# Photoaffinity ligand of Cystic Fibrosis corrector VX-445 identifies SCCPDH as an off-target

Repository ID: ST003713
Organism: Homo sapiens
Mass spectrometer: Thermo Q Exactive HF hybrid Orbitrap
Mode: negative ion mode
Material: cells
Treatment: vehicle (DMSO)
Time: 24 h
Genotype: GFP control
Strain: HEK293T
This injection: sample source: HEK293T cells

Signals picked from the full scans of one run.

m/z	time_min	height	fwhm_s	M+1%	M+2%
509.007	1.48	3.2e4	3	-	-
444.995	1.48	3.2e4	4	-	-
694.431	1.48	3.1e4	4	58	-
568.363	1.48	3.0e4	3	-	-
247.809	1.48	3.0e4	3	-	-
491.017	1.48	3.0e4	4	-	-
395.256	1.48	2.7e4	3	-	-
447.011	1.48	2.6e4	4	-	-
526.351	1.48	2.5e4	3	-	-
554.289	1.48	2.5e4	3	-	-
224.803	1.48	1.9e5	4	-	-
226.801	1.48	1.0e5	4	-	-
93.034	1.48	9.5e4	11	-	-
566.347	1.48	9.0e4	3	-	-
399.009	1.48	8.3e4	4	-	-
431.016	1.48	7.8e4	4	-	-
483.152	1.48	7.5e4	3	33	-
417.000	1.48	5.9e4	4	-	-
185.027	1.48	4.7e4	4	-	-
427.004	1.48	4.5e4	3	-	-
249.078	1.48	4.0e4	3	-	-
466.997	1.48	3.4e4	4	-	-
362.992	1.48	3.4e4	4	-	-
477.002	1.48	3.4e4	4	-	-
477.038	1.48	2.9e4	3	-	-
377.008	1.48	2.9e4	4	-	-
441.020	1.48	2.8e4	3	-	-
429.019	1.48	2.4e4	4	-	-
273.098	1.48	2.4e4	5	-	-
207.012	1.49	1.8e5	3	11	-
318.737	1.49	1.2e5	2	-	-
413.025	1.49	5.7e4	4	-	-
394.998	1.49	3.9e4	4	-	-
459.011	1.49	3.5e4	4	-	-
415.004	1.49	2.6e4	5	-	-
173.046	1.49	2.5e4	3	-	-
367.003	1.49	7.1e4	5	-	-
186.113	1.49	7.0e4	3	-	-
115.076	1.49	6.3e4	4	-	-
381.019	1.49	6.1e4	5	-	-
334.997	1.49	5.3e4	6	-	-
384.994	1.49	5.3e4	4	-	-
307.112	1.49	4.8e4	4	-	-
382.999	1.49	2.8e4	4	-	-
363.029	1.49	2.6e4	5	-	-
434.991	1.49	2.6e4	5	-	-
233.103	1.49	2.5e4	4	-	-
411.009	1.49	2.4e4	20	-	-
527.034	1.49	2.4e4	9	-	-
479.016	1.49	2.3e4	10	-	-
365.007	1.49	2.3e4	4	-	-
159.065	1.49	1.8e5	6	8	-
171.011	1.49	5.5e4	4	-	-
597.305	1.49	3.1e4	4	-	-
395.034	1.49	2.3e4	10	-	-
524.299	1.50	5.2e4	4	-	-
349.013	1.50	5.2e4	8	-	-
229.108	1.50	3.2e4	10	-	-
599.321	1.50	1.0e5	4	30	-
115.039	1.51	4.3e4	7	-	-
199.006	1.51	3.5e4	5	-	-
201.076	1.52	6.2e4	19	-	-
173.925	1.52	2.5e4	11	-	-
197.807	1.52	2.4e4	4	-	-
121.029	1.53	4.5e4	14	-	-
136.862	1.53	2.4e4	1	-	-
136.862	1.55	2.3e4	1	-	-
187.860	1.56	2.4e4	7	-	-
240.911	1.56	3.2e4	8	-	-
245.093	1.56	2.4e5	2	-	-
162.838	1.57	1.0e5	7	-	-
160.841	1.57	9.9e4	8	-	-
106.040	1.57	7.3e4	1	-	-
164.835	1.58	2.9e4	8	-	-
136.862	1.58	3.0e4	2	-	-
145.050	1.59	2.0e5	6	-	-
165.019	1.59	1.3e5	13	-	-
101.060	1.59	2.4e4	6	-	-
99.926	1.59	2.3e4	19	-	-
106.040	1.60	1.7e5	1	-	-
143.071	1.60	7.9e4	7	-	-
157.050	1.61	3.1e4	6	-	-
136.862	1.61	3.2e4	3	-	-
106.040	1.64	7.5e4	2	-	-
117.055	1.66	1.6e5	4	-	-
101.024	1.67	1.4e5	4	-	-
241.989	1.67	3.4e4	4	-	-
131.070	1.68	1.6e5	8	-	-
106.040	1.69	8.5e4	1	-	-
136.862	1.69	2.5e4	2	-	-
437.023	1.70	3.9e4	28	-	-
100.933	1.71	9.5e4	26	-	-
742.541	1.71	3.5e4	7	51	-
245.103	1.71	1.5e5	6	-	-
164.035	1.71	6.4e4	5	-	-
71.014	1.71	3.3e4	5	-	-
186.998	1.71	3.2e4	20	-	-
716.525	1.72	4.7e4	6	51	-
776.546	1.72	4.4e4	8	42	-
797.606	1.72	4.3e4	8	-	-
144.923	1.72	3.2e4	18	-	-
165.055	1.72	2.4e4	6	-	-
106.040	1.73	1.6e5	1	-	-
172.097	1.73	3.3e4	4	-	-
185.962	1.73	2.7e4	4	-	-
804.578	1.73	9.6e4	11	57	15
73.029	1.73	8.0e4	3	-	-
830.594	1.73	3.5e4	8	-	-
451.002	1.74	3.1e4	59	-	-
95.025	1.74	3.5e4	9	-	-
87.045	1.75	4.1e4	6	-	-
387.026	1.75	4.1e4	20	-	-
243.078	1.75	3.6e4	8	-	-
231.080	1.75	3.1e4	4	-	-
301.012	1.75	3.1e4	24	-	-
204.989	1.75	2.4e4	46	-	-
203.092	1.75	2.3e4	5	-	-
187.061	1.76	1.7e5	5	9	-
219.087	1.76	5.4e4	5	-	-
243.087	1.76	3.6e4	6	-	-
83.025	1.77	1.7e5	4	-	-
145.051	1.77	5.1e4	4	-	-
125.060	1.77	4.1e4	4	-	-
128.996	1.77	3.1e4	17	-	-
333.018	1.77	3.1e4	27	-	-
199.170	1.77	2.8e4	4	-	-
391.289	1.77	2.5e4	3	-	-
164.996	1.77	2.4e4	21	-	-
129.018	1.77	8.1e4	7	-	-
199.006	1.77	4.2e4	5	-	-
323.107	1.77	3.1e4	4	-	-
136.862	1.77	2.8e4	4	-	-
146.057	1.77	7.2e4	6	-	-
173.002	1.77	2.3e4	7	-	-
782.639	1.77	2.3e4	4	-	-
212.998	1.77	2.3e4	3	-	-
171.011	1.78	1.2e5	3	-	-
273.098	1.78	3.3e4	7	-	-
403.001	1.78	2.6e4	11	-	-
117.055	1.78	2.1e5	2	-	-
553.213	1.78	8.4e4	3	32	-
232.931	1.78	3.1e4	13	-	-
381.019	1.78	3.0e4	8	-	-
99.045	1.78	2.9e4	6	-	-
391.024	1.78	2.6e4	9	-	-
254.990	1.78	2.4e4	18	-	-
291.099	1.79	2.4e5	4	15	6
115.003	1.79	9.0e4	7	-	-
285.000	1.79	4.3e4	3	-	-
395.014	1.79	2.5e4	16	-	-
202.087	1.79	8.0e4	4	-	-
503.194	1.79	7.7e4	4	33	-
313.081	1.79	7.5e4	7	-	-
267.010	1.79	4.6e4	7	-	-
252.994	1.79	4.0e4	5	-	-
299.016	1.79	3.5e4	8	-	-
211.105	1.79	3.2e4	4	-	-
231.087	1.79	3.0e4	5	-	-
124.990	1.79	2.9e4	5	-	-
229.134	1.79	2.7e4	2	-	-
197.093	1.79	2.7e4	3	-	-
302.991	1.79	2.7e4	8	-	-
435.007	1.79	2.7e4	15	-	-
432.027	1.80	3.7e4	4	-	-
759.278	1.80	3.1e4	4	-	-
136.862	1.80	2.9e4	3	-	-
343.070	1.80	2.9e4	5	-	-
331.022	1.80	2.7e4	11	-	-
290.093	1.80	2.4e4	3	-	-
490.188	1.80	2.0e5	3	-	-
513.176	1.80	1.2e5	4	28	-
349.013	1.80	4.6e4	13	-	-
267.075	1.80	4.2e4	6	-	-
229.071	1.80	3.6e4	5	-	-
497.024	1.80	3.2e4	17	-	-
281.070	1.80	1.0e5	6	-	-
187.941	1.80	8.4e4	10	-	-
345.018	1.80	8.4e4	6	-	-
248.092	1.80	7.1e4	4	-	-
506.288	1.80	6.7e4	4	27	-
285.000	1.80	4.5e4	5	-	-
180.033	1.80	4.0e4	4	-	-
283.067	1.80	3.9e4	6	-	-
526.165	1.80	3.4e4	3	-	-
84.951	1.80	3.2e4	4	-	-
495.028	1.80	3.0e4	5	-	-
305.003	1.80	2.9e4	23	-	-
308.089	1.80	2.9e4	5	-	-
791.215	1.80	2.8e4	4	-	-
82.954	1.81	8.5e4	5	-	-
747.567	1.81	4.4e4	6	42	-
190.993	1.81	2.5e4	12	-	-
235.003	1.81	3.1e4	9	-	-
132.867	1.82	1.3e5	22	-	-
438.167	1.82	6.0e4	4	32	-
317.007	1.82	4.8e4	9	-	-
153.981	1.82	3.7e4	6	-	-
136.964	1.82	2.6e4	7	-	-
220.987	1.82	2.4e4	7	-	-
204.981	1.83	3.4e4	9	-	-
208.984	1.83	2.4e4	16	-	-
74.025	1.83	2.4e4	4	-	-
118.058	1.84	2.7e4	8	-	-
354.052	1.84	5.3e4	12	-	-
170.045	1.84	4.2e4	4	-	-
375.156	1.85	3.2e4	6	-	-
162.838	1.87	5.4e4	3	-	-
160.841	1.88	5.5e4	3	-	-
144.066	1.88	4.6e4	4	-	-
249.134	1.88	2.3e4	5	-	-
342.088	1.88	5.8e4	10	14	-
173.045	1.88	5.5e4	4	-	-
197.043	1.89	2.3e4	3	-	-
187.860	1.90	1.2e5	2	-	-
189.857	1.90	8.3e4	2	-	-
197.807	1.90	7.5e4	2	-	-
195.810	1.90	5.2e4	2	-	-
141.867	1.90	4.9e4	2	-	-
199.804	1.90	3.2e4	2	-	-
143.864	1.90	3.0e4	2	-	-
201.996	1.91	4.1e4	4	-	-
106.040	1.92	4.4e4	2	-	-
136.862	1.92	3.8e4	10	-	-
298.930	1.93	4.2e4	7	-	-
158.081	1.94	1.7e5	5	9	-
99.009	1.94	8.7e4	4	-	-
438.027	1.94	3.2e4	10	-	-
236.093	1.94	8.2e4	7	16	-
216.944	1.94	4.4e4	5	-	-
233.934	1.94	6.3e4	5	-	-
116.071	1.94	3.5e4	5	-	-
137.035	1.95	1.2e5	2	-	-
178.050	1.95	7.9e4	4	-	-
241.905	1.95	2.5e4	3	-	-
268.985	1.95	2.3e4	4	-	-
112.985	1.95	2.2e5	2	-	-
171.066	1.95	6.2e4	4	-	-
499.004	1.95	2.4e4	8	-	-
127.076	1.96	3.2e4	4	-	-
295.922	1.96	3.0e4	5	-	-
106.040	1.96	1.4e5	1	-	-
93.046	1.96	1.1e5	2	-	-
195.953	1.96	3.2e4	8	-	-
299.088	1.96	2.4e4	3	-	-
161.913	1.97	1.0e5	8	-	-
112.985	1.97	2.3e5	5	-	-
165.019	1.97	8.7e4	3	-	-
248.893	1.97	5.6e4	8	-	-
101.925	1.97	2.5e4	8	-	-
110.975	1.98	1.8e5	7	-	-
103.920	1.98	2.5e5	4	-	-
231.943	1.98	7.4e4	11	-	-
249.849	1.98	3.2e4	8	-	-
577.032	1.98	2.6e4	15	-	-
248.922	1.98	1.1e5	12	-	-
209.949	1.98	4.6e4	9	-	-
186.905	1.99	3.6e4	9	-	-
246.895	1.99	1.3e5	9	-	-
124.983	1.99	3.2e4	9	-	-
276.868	1.99	2.8e4	7	-	-
250.892	1.99	2.7e4	6	-	-
198.904	1.99	2.4e4	7	-	-
247.898	2.00	5.8e4	9	-	-
193.910	2.00	5.0e4	9	-	-
115.920	2.00	4.2e4	9	-	-
162.939	2.00	2.4e4	10	-	-
106.041	2.00	1.6e5	2	-	-
213.916	2.00	1.0e5	9	-	-
265.912	2.00	4.0e4	8	-	-
137.035	2.01	2.4e5	7	-	-
93.046	2.01	1.3e5	7	-	-
197.906	2.01	4.3e4	9	-	-
89.024	2.01	1.7e5	121	-	-
336.879	2.01	5.4e4	7	-	-
149.912	2.01	5.5e4	8	-	-
246.891	2.01	2.9e4	9	-	-
244.897	2.02	1.9e5	9	-	-
401.240	2.02	2.6e4	11	-	-
249.892	2.02	1.1e5	9	-	-
497.167	2.02	7.5e4	19	-	-
159.886	2.02	5.6e4	10	-	-
590.381	2.02	5.2e4	9	29	-
243.892	2.02	4.8e4	8	-	-
161.884	2.02	2.4e4	5	-	-
316.921	2.03	4.5e4	11	-	-
243.906	2.04	5.0e4	3	-	-
134.894	2.04	3.5e4	10	-	-
241.906	2.04	3.5e4	3	-	-
244.903	2.04	2.9e4	9	-	-
308.966	2.05	2.9e4	6	-	-
207.918	2.05	2.4e4	11	-	-
401.899	2.05	2.4e4	11	-	-
310.967	2.06	4.3e4	6	-	-
216.877	2.06	1.7e5	14	-	-
168.886	2.06	9.2e4	14	-	-
106.041	2.06	7.2e4	1	-	-
241.906	2.07	2.7e4	2	-	-
224.908	2.07	2.7e4	8	-	-
212.884	2.08	4.3e4	9	-	-
186.897	2.08	2.9e4	9	-	-
106.040	2.08	1.5e5	1	-	-
170.883	2.09	3.1e4	8	-	-
122.893	2.10	1.0e5	9	-	-
134.865	2.10	6.0e4	10	-	-
124.890	2.10	3.0e4	11	-	-
248.080	2.11	4.0e4	6	-	-
134.864	2.11	1.0e5	11	-	-
136.862	2.11	4.9e4	8	-	-
190.054	2.12	2.4e5	5	8	-
132.867	2.12	1.8e5	11	-	-
400.014	2.12	4.2e4	3	-	-
181.050	2.12	1.0e5	9	-	-
187.860	2.12	9.1e4	4	-	-
398.014	2.12	3.5e4	3	-	-
141.867	2.12	4.2e4	4	-	-
189.857	2.13	6.1e4	4	-	-
370.995	2.13	3.6e4	6	-	-
303.081	2.13	5.9e4	3	-	-
188.092	2.14	1.4e5	5	11	-
152.116	2.14	2.9e4	6	-	-
197.807	2.14	4.4e4	6	-	-
195.810	2.14	3.7e4	5	-	-
322.077	2.14	3.5e4	5	-	-
307.095	2.14	2.7e4	3	-	-
106.040	2.15	1.1e5	1	-	-
333.091	2.15	3.5e4	14	-	-
254.080	2.15	2.6e4	3	-	-
130.050	2.15	2.5e4	4	-	-
318.028	2.15	2.3e4	8	-	-
332.096	2.15	4.2e4	4	-	-
353.102	2.15	2.9e4	4	-	-
246.095	2.15	2.8e4	4	-	-
199.804	2.15	2.4e4	5	-	-
437.214	2.15	1.4e5	3	22	-
115.039	2.15	9.6e4	1	-	-
286.091	2.15	6.6e4	5	-	-
445.200	2.15	3.9e4	3	-	-
459.196	2.15	2.8e4	3	-	-
88.040	2.16	4.8e4	5	-	-
146.081	2.16	3.8e4	6	-	-
160.935	2.16	4.5e4	18	-	-
220.107	2.16	3.2e4	5	-	-
103.040	2.17	9.9e4	10	-	-
80.965	2.17	5.1e4	6	-	-
287.110	2.17	3.4e4	4	-	-
288.107	2.18	7.3e4	4	-	-
243.103	2.18	6.9e4	5	-	-
332.114	2.18	5.0e4	4	-	-
177.018	2.18	2.7e4	2	-	-
179.014	2.19	4.3e4	2	-	-
331.117	2.19	3.9e4	4	-	-
129.036	2.19	3.2e4	7	-	-
106.040	2.19	6.7e4	1	-	-
87.009	2.19	4.9e4	5	-	-
135.010	2.21	8.6e4	4	-	-
217.050	2.21	4.2e4	6	-	-
216.054	2.21	3.4e4	7	-	-
302.900	2.22	2.9e4	6	-	-
103.024	2.22	2.9e4	11	-	-
98.061	2.23	3.3e4	7	-	-
176.038	2.23	1.7e5	7	-	-
300.903	2.23	4.0e4	6	-	-
133.008	2.23	3.5e4	16	-	-
219.027	2.24	6.3e4	9	-	-
133.011	2.24	1.7e5	12	-	-
203.015	2.24	1.0e5	8	-	-
221.026	2.24	4.0e4	9	-	-
247.028	2.25	6.0e4	9	-	-
220.029	2.25	3.7e4	9	-	-
106.040	2.25	1.5e5	1	-	-
132.015	2.25	8.9e4	12	-	-
201.022	2.25	3.6e4	8	-	-
175.020	2.25	3.4e4	8	-	-
221.023	2.25	3.1e4	11	-	-
203.021	2.26	1.8e5	11	-	-
249.021	2.26	1.8e5	8	-	-
130.016	2.26	1.3e5	11	-	-
202.019	2.26	9.8e4	8	-	-
157.015	2.26	6.8e4	10	-	-
87.009	2.26	5.0e4	2	-	-
174.023	2.26	3.4e4	9	-	-
131.013	2.26	1.5e5	11	-	-
232.012	2.26	6.7e4	7	-	-
217.034	2.26	4.3e4	8	-	-
263.034	2.26	3.6e4	6	-	-
129.020	2.26	3.1e4	11	-	-
207.018	2.26	2.4e4	11	-	-
104.021	2.26	2.2e5	12	-	-
248.024	2.26	1.7e5	9	-	-
135.010	2.26	1.1e5	11	-	-
218.031	2.26	7.6e4	8	24	-
177.018	2.26	5.8e4	8	-	-
151.022	2.26	5.5e4	11	-	-
246.026	2.26	4.0e4	8	-	-
261.042	2.26	3.9e4	7	-	-
176.022	2.26	3.7e4	9	-	-
247.022	2.26	3.5e4	8	-	-
116.999	2.26	2.8e4	11	-	-
134.013	2.26	2.6e4	7	-	-
262.038	2.27	5.9e4	7	-	-
